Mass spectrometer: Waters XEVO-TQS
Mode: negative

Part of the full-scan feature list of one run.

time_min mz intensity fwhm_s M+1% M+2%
0.24 190.931 3.8e6 14 - -
0.24 190.867 3.6e6 6 - -
0.24 190.995 3.2e6 20 - -
0.24 190.803 3.1e6 14 - -
0.24 190.611 3.1e6 18 - -
0.24 191.251 2.7e6 16 - -
0.24 191.123 2.6e6 10 - -
0.24 190.675 2.5e6 14 - -
0.24 190.483 2.1e6 18 - -
0.27 338.781 8.9e5 22 - -
0.31 163.075 2.0e6 16 - -
0.31 339.037 2.0e6 14 - -
0.31 112.932 7.4e5 12 - -
0.31 325.591 7.0e5 10 - -
0.34 311.440 1.0e6 49 - -
0.34 78.798 7.6e5 18 - -
0.37 168.710 7.0e5 18 - -
0.41 296.906 8.9e5 27 - -
0.41 147.386 8.3e5 33 - -
0.41 96.410 5.5e5 16 - -
0.44 339.485 1.2e6 14 - -
0.44 169.094 5.4e5 14 - -
0.48 146.937 2.7e6 10 - -
0.48 283.139 9.9e5 10 - -
0.48 78.542 8.4e5 20 - -
0.48 78.926 6.7e5 10 - -
0.48 325.911 6.5e5 14 - -
0.51 94.937 2.2e6 12 - -
0.51 79.183 1.3e6 24 - -
0.51 172.745 4.8e5 16 - -
0.51 172.937 4.7e5 18 - -
0.54 283.459 6.0e5 18 - -
0.54 173.129 4.8e5 14 - -
0.54 96.474 3.8e5 8 - -
0.58 311.056 1.4e6 16 - -
0.58 60.738 1.2e6 61 - -
0.58 176.779 4.2e5 18 - -
0.61 194.581 4.7e5 16 - -
0.65 191.059 1.2e6 18 - -
0.65 297.290 7.8e5 35 - -
0.65 297.354 5.0e5 12 - -
0.68 339.293 1.3e6 14 - -
0.68 339.357 1.1e6 61 - -
0.68 194.965 9.0e5 22 - -
0.68 311.568 7.7e5 27 - -
0.68 78.670 6.9e5 31 - -
0.71 194.773 1.7e6 10 - -
0.71 283.011 6.8e5 20 - -
0.71 60.546 5.8e5 22 - -
0.75 95.065 2.3e6 16 - -
0.78 94.937 3.3e6 12 - -
0.78 96.858 8.7e5 24 - -
0.78 96.794 7.5e5 20 - -
0.78 116.839 7.1e5 20 - -
0.82 146.489 1.9e6 8 - -
0.82 194.901 1.1e6 29 - -
0.85 339.421 1.1e6 16 - -
0.85 195.029 9.8e5 37 - -
0.85 60.802 8.4e5 67 - -
0.88 255.349 7.8e5 27 - -
0.88 378.798 5.5e5 20 - -
0.92 60.610 1.6e6 16 - -
0.92 339.549 1.3e6 8 - -
0.92 325.591 1.1e6 24 - -
0.92 324.630 9.6e5 24 - -
0.92 172.552 7.4e5 18 - -
0.92 283.395 5.4e5 16 - -
0.95 338.781 1.1e6 20 - -
0.95 194.645 7.9e5 16 - -
0.95 78.990 7.3e5 20 - -
0.95 96.986 7.2e5 24 - -
0.95 163.267 5.9e5 27 - -
0.99 146.425 2.0e6 8 - -
0.99 97.050 9.1e5 39 - -
0.99 194.581 7.3e5 20 - -
0.99 232.681 5.5e5 14 - -
0.99 392.820 5.2e5 16 - -
1.02 194.965 1.5e6 14 - -
1.02 147.322 1.4e6 20 - -
1.02 97.242 5.1e5 29 - -
1.09 190.995 8.8e5 20 - -
1.12 146.809 3.3e6 12 - -
1.12 60.994 1.1e6 16 - -
1.12 178.828 1.0e6 16 - -
1.12 194.517 8.5e5 43 - -
1.12 283.203 7.8e5 24 - -
1.16 95.193 1.6e6 35 - -
1.16 172.616 1.2e6 20 - -
1.16 255.157 8.0e5 22 - -
1.19 310.992 2.1e6 20 - -
1.19 297.354 1.3e6 12 - -
1.19 283.331 1.2e6 24 - -
1.19 310.672 9.6e5 47 - -
1.19 168.646 8.7e5 29 - -
1.19 233.386 6.2e5 18 - -
1.19 283.139 6.0e5 10 - -
1.19 117.159 5.4e5 10 - -
1.22 296.841 9.9e5 45 - -
1.22 78.734 9.7e5 16 - -
1.22 168.902 8.2e5 22 - -
1.26 147.130 2.8e6 10 - -
1.29 310.736 2.4e6 8 - -
1.33 255.221 6.9e5 10 - -
1.36 172.873 1.2e6 14 - -
1.36 97.178 7.4e5 31 - -
1.36 282.883 4.7e5 10 - -
1.39 338.909 2.8e6 12 - -
1.39 190.675 1.2e6 33 - -
1.39 283.075 9.8e5 12 - -
1.39 162.947 8.8e5 18 - -
1.39 233.322 8.3e5 22 - -
1.39 96.794 5.7e5 20 - -
1.43 190.611 9.0e5 12 - -
1.46 325.207 2.7e6 22 - -
1.46 311.248 1.7e6 51 - -
1.46 60.994 1.5e6 8 - -
1.46 195.157 1.3e6 18 - -
1.50 296.713 8.7e5 12 - -
1.53 339.485 1.4e6 27 - -
1.53 296.777 1.2e6 18 - -
1.53 232.874 9.7e5 16 - -
1.53 225.061 5.5e5 8 - -
1.56 311.312 1.6e6 45 - -
1.56 339.165 1.6e6 12 - -
1.56 339.037 1.0e6 49 - -
1.56 225.125 1.0e6 22 - -
1.56 311.504 1.0e6 41 - -
1.56 96.922 9.7e5 45 - -
1.56 194.837 7.9e5 14 - -
1.60 325.143 2.4e6 43 - -
1.60 296.906 1.2e6 29 - -
1.63 228.199 5.7e6 16 - -
1.63 227.751 4.5e6 35 - -
1.63 147.962 1.5e6 33 - -
1.63 147.706 1.5e6 29 - -
1.63 229.160 1.4e6 24 - -
1.63 230.056 1.2e6 18 - -
1.63 325.527 1.1e6 43 - -
1.63 194.581 9.4e5 14 - -
1.63 312.849 7.6e5 29 - -
1.67 228.007 4.8e6 29 - -
1.67 227.495 3.1e6 29 - -
1.67 228.391 2.8e6 12 - -
1.67 148.090 2.6e6 22 - -
1.67 147.898 1.9e6 27 - -
1.67 147.834 1.9e6 12 - -
1.67 339.549 1.3e6 18 - -
1.67 229.992 1.2e6 12 - -
1.67 229.928 1.2e6 14 - -
1.67 312.529 9.3e5 22 - -
1.67 229.608 7.9e5 18 - -
1.67 95.321 7.8e5 27 - -
1.70 227.815 4.7e6 22 - -
1.70 228.135 4.7e6 27 - -
1.70 227.687 4.0e6 22 - -
1.70 227.623 3.5e6 14 - -
1.70 228.263 3.5e6 29 - -
1.70 147.770 1.7e6 37 - -
1.70 148.346 1.3e6 22 - -
1.70 147.642 1.3e6 24 - -
1.70 229.736 1.1e6 24 - -
1.70 147.514 1.0e6 33 - -
1.73 228.071 4.3e6 35 - -
1.73 325.079 2.1e6 45 - -
1.73 310.864 1.7e6 35 - -
1.73 148.026 1.6e6 27 - -
1.73 60.930 1.2e6 29 - -
1.73 339.293 1.1e6 59 - -
1.73 228.967 9.7e5 39 - -
1.73 229.096 7.5e5 29 - -
1.73 116.775 5.9e5 20 - -
1.77 227.879 5.8e6 29 - -
1.77 227.943 5.1e6 20 - -
1.77 227.559 4.3e6 24 - -
1.77 228.327 2.2e6 29 - -
1.77 148.154 2.0e6 12 - -
1.77 283.203 1.6e6 20 - -
1.77 229.032 1.6e6 31 - -
1.77 168.518 1.3e6 8 - -
1.77 228.519 1.2e6 39 - -
1.77 96.794 9.0e5 10 - -
1.77 258.871 5.9e5 18 - -
1.80 148.218 2.2e6 24 - -
1.80 227.431 1.7e6 29 - -
1.80 60.802 1.1e6 18 - -
1.80 254.837 1.1e6 37 - -
1.84 339.101 1.8e6 22 - -
1.84 228.647 8.2e5 22 - -
1.84 338.909 6.1e5 18 - -
1.84 282.819 5.9e5 20 - -
1.87 325.335 2.4e6 29 - -
1.87 229.864 1.1e6 35 - -
1.87 97.050 1.1e6 33 - -
1.87 312.977 9.6e5 10 - -
1.87 162.883 9.3e5 12 - -
1.87 255.093 8.1e5 16 - -
1.90 207.004 2.6e6 14 - -
1.90 61.122 1.8e6 53 - -
1.90 311.440 1.8e6 55 - -
1.90 324.630 1.3e6 29 - -
1.90 148.282 1.3e6 29 - -
1.90 233.322 1.3e6 20 - -
1.90 228.775 1.3e6 24 - -
1.90 230.184 7.1e5 16 - -
1.94 325.271 2.2e6 45 - -
1.94 297.034 1.1e6 33 - -
1.94 338.717 9.2e5 39 - -
1.94 224.741 7.9e5 35 - -
1.97 325.399 2.2e6 16 - -
1.97 206.748 2.2e6 27 - -
1.97 339.421 1.1e6 27 - -
1.97 172.680 8.3e5 20 - -
1.97 132.593 7.9e5 29 - -
1.97 326.103 7.4e5 18 - -
1.97 136.179 5.8e5 16 - -
2.01 206.684 2.7e6 10 - -
2.01 206.619 2.4e6 8 - -
2.01 324.695 2.0e6 35 - -
2.01 207.068 1.8e6 12 - -
2.01 206.555 1.8e6 12 - -
2.01 207.324 1.6e6 18 - -
2.01 206.812 1.5e6 16 - -
2.01 283.267 1.2e6 29 - -
2.01 296.841 7.4e5 16 - -
2.04 206.876 1.8e6 16 - -
2.04 207.132 1.7e6 16 - -
2.04 206.940 1.5e6 16 - -
2.04 228.903 1.3e6 20 - -
2.04 283.459 1.0e6 14 - -
2.07 120.041 1.4e6 20 - -
2.07 94.489 1.3e6 31 - -
2.07 296.970 1.2e6 27 - -
2.07 147.386 9.2e5 22 - -
2.11 61.186 1.3e6 27 - -
2.11 60.674 1.2e6 14 - -
2.11 207.196 1.2e6 31 - -
2.11 61.251 8.0e5 12 - -
2.14 169.222 1.5e6 31 - -
2.14 296.649 1.3e6 20 - -
2.14 168.454 1.1e6 16 - -
2.14 227.046 8.1e5 14 - -
2.18 60.930 1.7e6 20 - -
2.18 224.677 1.2e6 45 - -
2.18 133.041 9.9e5 29 - -
2.21 169.094 3.0e6 29 - -
2.21 311.376 1.8e6 33 - -
2.21 135.987 1.4e6 20 - -
2.21 225.061 1.3e6 10 - -
2.21 136.051 1.1e6 12 - -
2.21 135.667 9.2e5 33 - -
2.24 94.937 2.2e6 45 - -
2.24 324.823 1.6e6 31 - -
2.24 132.721 1.2e6 20 - -
2.24 296.841 1.2e6 35 - -
2.24 126.893 9.7e5 12 - -
2.24 259.575 6.7e5 12 - -
2.28 132.913 1.6e6 16 - -
2.28 310.928 1.5e6 59 - -
2.28 135.859 1.1e6 29 - -
2.28 60.546 8.6e5 18 - -
2.31 168.902 2.3e6 22 - -
2.31 134.834 1.1e6 18 - -
2.31 135.026 9.8e5 10 - -
2.31 178.700 8.9e5 31 - -
2.34 514.339 6.7e6 8 - -
2.34 514.531 5.1e6 14 - -
2.34 514.019 3.9e6 6 - -
2.34 513.827 3.4e6 14 - -
2.34 513.891 3.1e6 8 - -
2.34 514.467 2.9e6 12 - -
2.34 514.915 1.6e6 8 - -
2.34 311.120 1.5e6 39 - -
2.34 135.731 1.5e6 20 - -
2.34 134.642 1.3e6 24 - -
2.34 213.087 9.2e5 24 - -
2.34 304.781 9.0e5 20 - -
2.38 146.425 2.0e6 18 - -
2.38 325.527 1.5e6 41 - -
2.38 338.845 1.2e6 29 - -
2.38 297.418 9.7e5 29 - -
2.38 123.627 7.4e5 22 - -
2.38 173.129 6.3e5 14 - -
2.41 60.802 1.4e6 82 - -
2.41 212.895 1.3e6 14 - -
2.41 60.610 8.8e5 20 - -
2.45 168.774 2.3e6 18 - -
2.45 94.617 1.7e6 67 - -
2.45 297.226 1.2e6 37 - -
2.45 254.965 1.1e6 12 - -
2.45 212.639 8.6e5 18 - -
2.48 228.391 2.1e6 12 - -
2.48 325.463 1.8e6 49 - -
2.48 212.959 1.4e6 22 - -
2.48 134.706 1.2e6 20 - -
2.51 169.158 1.7e6 29 - -
2.51 169.287 1.3e6 84 - -
2.51 172.616 1.1e6 35 - -
2.51 172.809 8.3e5 33 - -
2.55 227.879 3.3e6 14 - -
2.55 95.193 2.0e6 14 - -
2.55 172.873 1.2e6 22 - -
2.55 218.978 1.1e6 14 - -
2.55 132.593 8.4e5 16 - -
2.58 311.056 1.8e6 16 - -
2.58 708.578 1.4e6 16 - -
2.58 172.680 1.2e6 22 - -
2.58 339.229 1.2e6 37 - -
2.58 334.875 7.1e5 16 - -
2.62 218.914 1.3e6 49 - -
2.62 311.504 9.1e5 8 - -
2.62 172.937 6.3e5 29 - -
2.65 310.992 2.2e6 16 - -
2.65 168.454 1.8e6 29 - -
2.65 232.874 1.8e6 20 - -
2.65 134.834 1.1e6 18 - -
2.65 123.819 1.1e6 20 - -
2.65 232.745 6.7e5 14 - -
2.68 147.386 1.6e6 27 - -
2.68 61.186 1.3e6 31 - -
2.68 219.234 9.6e5 20 - -
2.72 392.884 9.3e5 14 - -
2.72 135.539 8.7e5 22 - -
2.72 225.061 7.8e5 14 - -
2.75 61.058 1.4e6 190 - -
2.75 229.032 9.2e5 14 - -
2.79 325.079 2.6e6 39 - -
2.79 297.034 9.9e5 27 - -
2.79 136.243 8.1e5 24 - -
2.79 226.918 6.2e5 12 - -
2.85 325.143 3.2e6 24 - -
2.85 148.090 1.2e6 10 - -
2.85 227.046 8.8e5 22 - -
2.89 227.495 2.0e6 45 - -
2.89 190.931 1.3e6 18 - -
2.89 311.376 1.2e6 10 - -
2.89 228.903 1.1e6 37 - -
2.89 227.431 9.6e5 16 - -
2.89 136.051 9.1e5 16 - -
2.89 61.251 7.0e5 12 - -
2.89 230.120 6.4e5 16 - -
2.89 147.898 6.0e5 16 - -
2.89 213.087 5.5e5 18 - -
2.92 310.864 1.8e6 37 - -
2.92 60.674 1.1e6 55 - -
2.92 127.021 9.6e5 24 - -
2.96 148.026 1.2e6 20 - -
2.96 212.831 1.1e6 12 - -
2.96 172.488 1.1e6 14 - -
2.99 147.258 3.2e6 20 - -
2.99 325.399 2.0e6 45 - -
2.99 95.257 1.3e6 100 - -
2.99 148.154 1.2e6 12 - -
2.99 112.932 1.1e6 16 - -
2.99 168.454 9.9e5 12 - -
2.99 224.741 9.4e5 14 - -
3.02 283.011 1.3e6 37 - -
3.02 190.995 8.7e5 29 - -
3.02 229.096 6.3e5 18 - -
3.06 219.042 9.7e5 18 - -
3.06 767.155 5.9e5 22 - -
3.09 136.115 1.7e6 65 - -
3.09 297.354 1.2e6 12 - -
3.09 339.101 1.2e6 51 - -
3.09 190.803 7.3e5 18 - -
3.09 218.786 6.6e5 10 - -
3.13 311.248 2.1e6 51 - -
3.13 324.823 2.0e6 12 - -
3.13 218.978 1.3e6 18 - -
3.13 60.610 1.2e6 24 - -
3.13 310.672 1.2e6 31 - -
3.13 338.909 1.1e6 22 - -
3.13 147.386 1.0e6 10 - -
3.16 228.199 3.1e6 20 - -
3.16 147.834 1.3e6 12 - -
3.16 840.520 7.9e5 27 - -
3.19 339.165 1.2e6 67 - -
3.19 172.680 1.2e6 18 - -
3.19 146.361 9.3e5 24 - -
3.19 282.947 9.2e5 20 - -
3.23 147.642 1.1e6 18 - -
3.26 338.973 1.1e6 41 - -
3.26 283.075 1.0e6 22 - -
3.26 126.637 8.7e5 33 - -
3.30 311.504 1.2e6 12 - -
3.30 255.285 7.4e5 20 - -
3.33 255.093 1.2e6 35 - -
3.33 172.616 1.1e6 14 - -
3.33 233.002 9.6e5 10 - -
3.33 207.004 9.4e5 14 - -
3.36 311.312 1.6e6 18 - -
3.36 94.489 1.5e6 33 - -
3.36 126.893 9.7e5 33 - -
3.40 173.193 1.8e6 27 - -
3.40 96.730 1.8e6 22 - -
3.40 135.667 1.7e6 24 - -
3.40 324.695 1.3e6 45 - -
3.40 173.001 9.7e5 33 - -
3.43 325.463 1.5e6 39 - -
3.43 173.129 1.3e6 18 - -
3.43 254.901 7.4e5 18 - -
